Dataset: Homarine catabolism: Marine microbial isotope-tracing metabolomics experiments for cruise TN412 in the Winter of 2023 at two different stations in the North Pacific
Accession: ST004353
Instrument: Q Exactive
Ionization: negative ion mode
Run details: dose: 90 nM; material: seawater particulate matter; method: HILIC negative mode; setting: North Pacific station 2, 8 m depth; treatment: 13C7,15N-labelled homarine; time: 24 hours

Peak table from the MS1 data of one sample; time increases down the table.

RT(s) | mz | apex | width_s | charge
826 | 135.030 | 4.7e4 | 41 | -
826 | 191.093 | 4.6e4 | 28 | -
826 | 87.019 | 4.6e4 | 38 | -
826 | 210.078 | 4.2e4 | 22 | -
826 | 178.061 | 3.9e4 | 28 | -
826 | 188.057 | 3.8e4 | 9 | -
826 | 142.962 | 3.8e4 | 16 | -
826 | 175.024 | 1.9e5 | 9 | -
826 | 61.027 | 7.1e4 | 48 | -
826 | 174.940 | 5.6e4 | 61 | -
826 | 190.073 | 5.5e4 | 20 | -
826 | 280.906 | 4.6e4 | 20 | -
826 | 151.039 | 4.4e4 | 7 | -
827 | 93.020 | 5.8e4 | 7 | -
827 | 212.017 | 5.0e4 | 65 | -
827 | 164.082 | 4.4e4 | 12 | -
827 | 183.067 | 3.6e4 | 6 | -
828 | 171.138 | 4.4e4 | 62 | -
828 | 212.132 | 4.2e4 | 109 | -
829 | 61.017 | 3.1e5 | 6 | -
829 | 214.080 | 1.4e5 | 70 | -
829 | 198.956 | 8.6e4 | 84 | -
829 | 214.933 | 5.6e4 | 89 | -
829 | 88.003 | 4.0e4 | 32 | -
829 | 258.944 | 3.9e4 | 18 | -
829 | 140.046 | 3.7e4 | 12 | -
830 | 122.035 | 2.0e5 | 18 | -
830 | 216.089 | 6.7e4 | 6 | -
831 | 117.019 | 3.8e4 | 38 | -
832 | 61.004 | 4.4e4 | 15 | -
832 | 226.933 | 3.4e4 | 46 | -
833 | 138.019 | 5.2e4 | 59 | -
833 | 256.236 | 4.0e4 | 10 | -
834 | 158.007 | 2.1e5 | 213 | -
834 | 121.028 | 1.7e5 | 13 | -
834 | 100.984 | 1.3e5 | 80 | -
835 | 103.003 | 1.9e5 | 10 | -
835 | 115.003 | 9.2e4 | 14 | -
835 | 128.034 | 4.2e4 | 10 | -
836 | 108.039 | 5.0e4 | 20 | -
836 | 71.013 | 4.1e4 | 42 | -
837 | 179.055 | 3.3e5 | 9 | -
837 | 161.045 | 8.1e4 | 7 | -
838 | 137.027 | 8.7e4 | 7 | -
838 | 219.036 | 5.3e4 | 7 | -
838 | 283.630 | 3.8e4 | 34 | -
839 | 148.112 | 4.2e4 | 42 | -
839 | 141.965 | 3.5e4 | 9 | -
839 | 212.876 | 3.4e4 | 11 | -
839 | 133.984 | 1.4e5 | 91 | -
839 | 280.906 | 4.2e4 | 13 | -
840 | 208.949 | 3.9e4 | 10 | -
841 | 148.961 | 2.3e5 | 129 | -
841 | 135.055 | 6.0e4 | 41 | -
841 | 94.003 | 4.1e4 | 8 | -
842 | 122.966 | 3.4e4 | 29 | -
843 | 75.993 | 3.1e5 | 222 | -
843 | 61.027 | 8.3e4 | 24 | -
843 | 202.073 | 6.5e4 | 14 | -
843 | 120.019 | 6.3e4 | 30 | -
843 | 135.067 | 4.3e4 | 20 | -
843 | 164.082 | 3.4e4 | 14 | -
844 | 213.074 | 1.7e5 | 15 | -
844 | 110.024 | 4.3e4 | 27 | -
844 | 165.077 | 3.6e4 | 16 | -
845 | 157.051 | 1.7e5 | 35 | -
845 | 133.059 | 4.3e4 | 20 | -
845 | 225.089 | 3.5e4 | 15 | -
846 | 322.918 | 4.2e4 | 55 | -
846 | 174.067 | 4.0e4 | 15 | -
847 | 61.036 | 7.2e4 | 17 | -
847 | 188.954 | 4.8e4 | 56 | -
848 | 116.927 | 1.9e5 | 72 | -
848 | 156.942 | 1.1e5 | 78 | -
848 | 258.944 | 4.3e4 | 29 | -
848 | 107.037 | 4.1e4 | 30 | -
848 | 194.905 | 4.0e4 | 25 | -
848 | 244.925 | 3.8e4 | 16 | -
849 | 122.035 | 2.0e5 | 20 | -
849 | 191.975 | 7.9e4 | 98 | -
849 | 146.035 | 7.8e4 | 6 | -
849 | 220.944 | 4.0e4 | 10 | -
849 | 92.959 | 3.6e4 | 9 | -
850 | 89.013 | 9.3e4 | 11 | -
850 | 76.987 | 6.7e4 | 15 | -
850 | 211.912 | 5.5e4 | 12 | -
850 | 164.046 | 5.3e4 | 32 | -
850 | 272.924 | 5.1e4 | 85 | -
850 | 142.962 | 4.3e4 | 53 | -
850 | 200.094 | 3.7e4 | 11 | -
851 | 145.013 | 7.1e4 | 7 | -
851 | 212.236 | 5.9e4 | 7 | -
851 | 150.959 | 4.2e4 | 86 | -
851 | 87.019 | 3.4e4 | 34 | -
852 | 76.003 | 4.3e4 | 7 | -
852 | 206.952 | 1.3e5 | 88 | -
852 | 61.027 | 7.5e4 | 34 | -
854 | 61.115 | 1.7e5 | 6 | -
854 | 91.021 | 1.6e5 | 6 | -
855 | 241.012 | 6.6e4 | 7 | -
856 | 61.002 | 2.0e5 | 5 | -
856 | 135.944 | 1.4e5 | 73 | -
856 | 172.976 | 1.4e5 | 128 | -
856 | 256.947 | 8.3e4 | 110 | -
856 | 72.008 | 4.3e4 | 31 | -
857 | 166.054 | 2.0e5 | 58 | -
857 | 280.906 | 4.0e4 | 13 | -
858 | 102.055 | 4.9e4 | 44 | -
858 | 146.024 | 3.4e4 | 21 | -
859 | 81.045 | 2.4e5 | 93 | -
859 | 138.066 | 1.1e5 | 25 | -
861 | 98.024 | 1.2e5 | 46 | -
861 | 216.089 | 5.9e4 | 59 | -
861 | 79.029 | 5.8e4 | 8 | -
861 | 161.082 | 5.1e4 | 54 | -
861 | 135.030 | 5.0e4 | 12 | -
861 | 265.910 | 5.0e4 | 8 | -
861 | 160.062 | 4.9e4 | 25 | -
861 | 101.034 | 3.9e4 | 45 | -
861 | 112.039 | 3.8e4 | 37 | -
861 | 92.032 | 3.8e4 | 27 | -
861 | 169.097 | 3.7e4 | 18 | -
861 | 178.061 | 3.6e4 | 7 | -
862 | 228.089 | 4.0e4 | 20 | -
862 | 228.933 | 3.8e4 | 7 | -
863 | 188.057 | 4.0e4 | 23 | -
865 | 152.046 | 5.5e4 | 27 | -
865 | 123.019 | 4.5e4 | 48 | -
865 | 183.067 | 4.1e4 | 45 | -
865 | 225.089 | 3.5e4 | 28 | -
866 | 148.051 | 2.7e5 | 19 | -
866 | 66.008 | 2.1e5 | 11 | -
866 | 107.024 | 1.7e5 | 47 | -
866 | 110.035 | 1.6e5 | 37 | -
866 | 124.051 | 1.5e5 | 25 | -
866 | 97.040 | 1.1e5 | 22 | -
866 | 144.056 | 1.1e5 | 11 | -
866 | 133.040 | 7.1e4 | 11 | -
866 | 108.056 | 6.0e4 | 11 | -
866 | 94.003 | 4.6e4 | 9 | -
866 | 84.027 | 3.8e4 | 4 | -
866 | 210.078 | 3.7e4 | 34 | -
866 | 201.078 | 5.5e4 | 35 | -
866 | 174.066 | 4.4e4 | 24 | -
866 | 200.094 | 4.2e4 | 8 | -
866 | 156.056 | 3.9e4 | 33 | -
866 | 117.019 | 3.6e4 | 14 | -
867 | 61.017 | 2.8e5 | 7 | -
868 | 188.954 | 4.8e4 | 29 | -
868 | 61.037 | 4.4e4 | 7 | -
870 | 212.236 | 3.7e4 | 7 | -
871 | 157.011 | 3.7e4 | 13 | -
874 | 193.073 | 3.7e4 | 12 | -
875 | 129.055 | 3.3e4 | 29 | -
876 | 61.036 | 6.9e4 | 16 | -
876 | 212.018 | 3.4e4 | 33 | -
877 | 163.062 | 2.3e5 | 59 | -
877 | 175.062 | 1.4e5 | 12 | -
877 | 244.925 | 4.5e4 | 11 | -
877 | 158.046 | 4.2e4 | 36 | -
877 | 172.957 | 3.7e4 | 9 | -
877 | 185.083 | 3.4e4 | 17 | -
877 | 137.046 | 3.3e4 | 9 | -
878 | 134.035 | 2.9e5 | 12 | -
878 | 66.008 | 2.9e5 | 13 | -
878 | 122.035 | 2.4e5 | 9 | -
878 | 118.040 | 2.3e5 | 11 | -
878 | 123.055 | 2.0e5 | 84 | -
878 | 186.078 | 1.1e5 | 20 | -
878 | 111.019 | 9.1e4 | 25 | -
878 | 198.078 | 8.8e4 | 7 | -
878 | 98.035 | 6.4e4 | 10 | -
878 | 166.061 | 6.1e4 | 29 | -
878 | 133.059 | 5.8e4 | 21 | -
878 | 104.024 | 5.8e4 | 27 | -
878 | 127.050 | 5.7e4 | 11 | -
878 | 169.051 | 4.3e4 | 9 | -
878 | 115.029 | 4.2e4 | 9 | -
878 | 117.045 | 4.2e4 | 12 | -
878 | 117.019 | 3.7e4 | 5 | -
879 | 133.984 | 1.6e5 | 32 | -
880 | 134.981 | 1.7e5 | 130 | -
880 | 149.008 | 4.4e4 | 7 | -
880 | 164.082 | 3.8e4 | 16 | -
880 | 79.029 | 3.5e4 | 10 | -
880 | 191.057 | 3.5e4 | 7 | -
880 | 108.039 | 5.0e4 | 20 | -
881 | 190.974 | 1.7e5 | 124 | -
882 | 151.050 | 3.8e4 | 11 | -
882 | 230.967 | 3.5e4 | 12 | -
883 | 61.017 | 2.3e5 | 8 | -
883 | 96.008 | 5.2e4 | 22 | -
883 | 61.004 | 4.5e4 | 10 | -
884 | 223.046 | 5.5e4 | 10 | -
884 | 94.963 | 4.6e4 | 64 | -
884 | 149.962 | 4.3e4 | 16 | -
884 | 112.998 | 3.7e4 | 35 | -
885 | 192.972 | 7.9e4 | 89 | -
885 | 168.980 | 3.8e4 | 7 | -
885 | 280.906 | 3.8e4 | 7 | -
